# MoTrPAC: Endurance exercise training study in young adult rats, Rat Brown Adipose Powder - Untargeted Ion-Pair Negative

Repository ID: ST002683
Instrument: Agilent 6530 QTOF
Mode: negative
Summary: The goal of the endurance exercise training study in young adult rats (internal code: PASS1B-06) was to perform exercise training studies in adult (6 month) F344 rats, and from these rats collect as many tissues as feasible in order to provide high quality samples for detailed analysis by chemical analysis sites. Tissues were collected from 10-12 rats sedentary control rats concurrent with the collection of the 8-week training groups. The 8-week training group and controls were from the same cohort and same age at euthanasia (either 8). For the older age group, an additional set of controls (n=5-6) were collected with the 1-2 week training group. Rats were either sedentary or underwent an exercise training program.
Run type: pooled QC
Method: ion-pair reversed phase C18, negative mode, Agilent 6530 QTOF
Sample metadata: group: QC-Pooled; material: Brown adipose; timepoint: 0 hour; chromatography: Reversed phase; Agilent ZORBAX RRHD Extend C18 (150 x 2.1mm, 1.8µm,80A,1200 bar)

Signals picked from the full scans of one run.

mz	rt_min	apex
684.994	1.00	1.4e4
643.016	1.06	3.0e4
481.003	1.06	1.7e4
854.954	1.06	1.4e4
1018.966	1.06	1.3e4
598.978	1.10	1.9e5
696.961	1.10	1.6e5
418.991	1.10	1.6e5
614.954	1.10	1.5e5
778.967	1.10	1.4e5
500.997	1.10	1.4e5
794.941	1.10	1.2e5
876.947	1.10	1.0e5
712.936	1.10	1.0e5
860.972	1.10	1.0e5
434.966	1.10	9.5e4
958.955	1.10	8.0e4
892.923	1.10	7.2e4
974.929	1.10	6.7e4
532.948	1.10	6.5e4
942.980	1.10	6.2e4
630.929	1.10	5.8e4
810.917	1.10	5.7e4
1056.936	1.10	5.6e4
223.029	1.10	5.5e4
156.997	1.10	5.4e4
1072.910	1.10	4.4e4
990.904	1.10	4.0e4
239.004	1.10	3.8e4
1138.941	1.10	3.7e4
728.910	1.10	3.4e4
1154.917	1.10	3.4e4
1122.964	1.10	3.1e4
908.897	1.10	3.1e4
1088.886	1.10	2.1e4
1170.893	1.10	2.0e4
450.941	1.10	1.9e4
826.892	1.10	1.6e4
1006.879	1.10	1.6e4
1090.886	1.10	1.3e4
